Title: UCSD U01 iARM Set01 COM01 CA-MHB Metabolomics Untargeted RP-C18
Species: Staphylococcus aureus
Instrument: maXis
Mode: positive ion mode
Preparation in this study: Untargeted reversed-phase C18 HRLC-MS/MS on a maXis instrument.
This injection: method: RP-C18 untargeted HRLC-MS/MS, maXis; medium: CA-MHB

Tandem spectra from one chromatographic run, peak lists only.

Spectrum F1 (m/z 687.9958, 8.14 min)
99.085	449
117.096	479
157.127	999
175.135	347
177.125	235
190.907	498
299.065	222
351.238	222
355.070	295
356.075	290
359.029	394
371.242	301
487.323	243
583.908	222
680.469	213
686.117	254
686.478	213

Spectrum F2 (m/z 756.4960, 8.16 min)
87.050	146
733.501	26
734.000	31
756.495	999

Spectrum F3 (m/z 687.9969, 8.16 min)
157.127	999
175.137	406
190.905	241
233.181	238
686.128	362
686.460	275

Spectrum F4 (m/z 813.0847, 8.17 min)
81.038	252
117.097	999
175.136	894
186.129	408
215.151	495
233.179	470
291.225	249
313.202	215

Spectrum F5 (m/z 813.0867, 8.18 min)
101.101	187
115.080	163
117.096	888
157.123	173
175.137	999
186.126	396
215.147	249
233.177	354
291.223	201
429.288	233
447.289	211
621.411	155
813.079	207

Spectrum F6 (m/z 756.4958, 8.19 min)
87.050	101
733.481	60
756.491	999

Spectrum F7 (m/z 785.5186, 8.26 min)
87.051	137
203.131	58
284.817	48
785.518	999

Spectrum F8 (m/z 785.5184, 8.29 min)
87.050	147
200.124	64
203.132	42
785.518	999

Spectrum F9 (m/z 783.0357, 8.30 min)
87.049	999
145.090	703
200.130	517
261.175	559
762.514	347

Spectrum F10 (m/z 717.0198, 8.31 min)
99.087	792
157.122	999
175.133	591
215.167	404

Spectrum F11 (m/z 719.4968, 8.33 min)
157.126	63
495.261	22
496.257	22
551.334	43
607.394	65
663.455	38
664.455	20
719.493	999

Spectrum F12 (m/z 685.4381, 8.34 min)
117.095	34
685.437	999

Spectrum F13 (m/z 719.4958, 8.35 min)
115.081	46
157.127	102
215.165	40
495.267	128
496.270	28
551.330	185
552.333	38
607.392	139
608.395	48
663.456	101
664.448	26
719.494	999

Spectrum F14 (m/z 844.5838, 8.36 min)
117.094	97
175.138	49
186.128	64
233.179	40
844.582	999

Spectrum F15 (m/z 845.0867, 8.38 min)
117.095	75
175.135	39
186.126	28
233.185	41
843.573	94
845.084	999

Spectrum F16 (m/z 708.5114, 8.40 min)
157.127	77
175.137	52
357.073	55
439.206	90
440.206	58
495.271	671
496.269	122
551.328	792
552.331	278
553.342	78
607.393	886
608.319	49
608.396	486
609.403	74
663.370	47
663.456	759
664.463	374
665.460	87
704.972	371
705.473	188
705.975	122
706.152	989
706.344	55
706.488	999
706.820	922

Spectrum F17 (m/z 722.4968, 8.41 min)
439.205	30
495.268	204
496.277	51
551.328	324
552.334	123
607.390	303
608.396	161
663.457	204
664.463	79
665.456	34
685.362	44
685.438	999
686.440	167
719.494	272
719.904	34
720.002	156
720.502	137

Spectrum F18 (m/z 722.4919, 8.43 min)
439.204	49
495.265	183
496.271	61
551.331	269
552.333	130
553.338	37
607.392	343
608.398	121
609.406	27
663.456	215
664.453	103
665.463	40
685.436	999
686.439	186
719.494	211
719.995	145
720.489	114

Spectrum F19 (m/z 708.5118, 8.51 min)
117.100	35
301.060	29
439.204	35
495.267	195
496.270	77
549.282	30
551.334	333
552.336	87
553.342	31
607.394	288
608.387	136
609.400	41
663.456	314
664.462	135
665.455	48
704.965	45
705.476	40
705.992	32
706.150	857
706.488	999
706.824	487

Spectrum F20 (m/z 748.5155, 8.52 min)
99.085	34
157.127	99
190.907	35
495.269	33
748.515	999

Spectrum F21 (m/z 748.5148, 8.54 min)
99.086	32
157.127	71
215.165	28
748.514	999

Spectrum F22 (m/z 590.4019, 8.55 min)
587.554	143
588.391	151
588.554	114
590.400	999

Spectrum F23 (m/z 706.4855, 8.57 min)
81.038	44
117.096	55
175.137	118
186.126	50
215.148	66
255.163	45
284.815	46
285.008	57
299.065	42
300.061	46
355.071	64
356.067	66
357.069	70
380.245	46
429.280	44
495.269	50
551.330	102
607.390	149
608.406	55
663.453	138
704.475	98
704.963	80
706.485	999

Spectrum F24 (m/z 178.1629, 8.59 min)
91.060	52
134.102	89
135.108	55
148.116	152
149.123	999
150.128	92
178.162	538

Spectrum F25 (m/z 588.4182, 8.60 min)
558.014	999

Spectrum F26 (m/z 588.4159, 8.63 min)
175.137	792
558.021	999

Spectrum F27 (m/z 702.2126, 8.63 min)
117.095	589
175.136	463
223.067	447
225.049	242
233.177	283
285.009	285
297.084	205
299.064	675
355.073	999
356.071	361
357.070	189
359.029	391
360.029	269
371.098	403
371.239	186
429.086	256
430.093	193
505.330	177
698.953	329
699.455	338
699.965	341

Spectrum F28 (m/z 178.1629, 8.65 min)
134.101	66
135.109	47
148.116	150
149.124	999
150.127	81
178.163	479

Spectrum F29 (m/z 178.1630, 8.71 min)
134.101	86
135.109	45
148.116	49
149.124	999
150.129	142
178.163	677

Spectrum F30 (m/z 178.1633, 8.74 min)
134.101	124
135.107	130
136.116	60
148.115	183
149.124	999
150.129	130
178.162	602

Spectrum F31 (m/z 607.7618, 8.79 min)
107.971	512
175.138	586
389.256	453
447.300	409
604.414	413
605.379	497
605.427	999

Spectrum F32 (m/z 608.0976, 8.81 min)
107.974	398
117.095	964
175.137	621
233.179	616
605.419	999

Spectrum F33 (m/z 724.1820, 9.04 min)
87.051	843
117.094	586
175.138	634
186.130	712
233.180	999
554.381	473

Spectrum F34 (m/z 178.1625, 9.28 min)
134.101	117
135.106	52
148.114	123
149.124	999
150.123	45
178.164	441

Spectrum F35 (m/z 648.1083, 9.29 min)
81.038	57
117.095	58
608.422	999
609.425	423
610.424	88
646.437	56
648.108	803

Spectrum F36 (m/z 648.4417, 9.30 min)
115.083	29
175.134	44
389.250	37
608.348	34
608.419	527
609.338	28
609.424	194
610.426	36
646.433	62
648.445	999

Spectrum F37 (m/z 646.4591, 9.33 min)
117.096	425
487.318	193
608.422	999
609.428	289

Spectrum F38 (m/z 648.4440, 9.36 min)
81.038	16
117.095	59
175.137	38
186.129	23
233.180	25
313.192	19
389.260	16
496.339	19
608.426	44
646.435	39
646.931	36
648.444	999

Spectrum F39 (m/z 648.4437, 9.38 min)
99.085	18
117.097	32
157.113	20
175.136	46
244.169	14
371.241	25
389.250	17
429.283	23
447.297	14
545.383	13
646.425	37
646.922	17
648.444	999

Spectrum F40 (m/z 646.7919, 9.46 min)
117.096	999
118.099	160
157.107	216
175.137	317
186.128	353
226.957	272
313.198	275
331.211	146
371.244	304
380.244	171
389.248	340
429.276	218
447.293	371
487.317	149
545.363	140
621.419	245
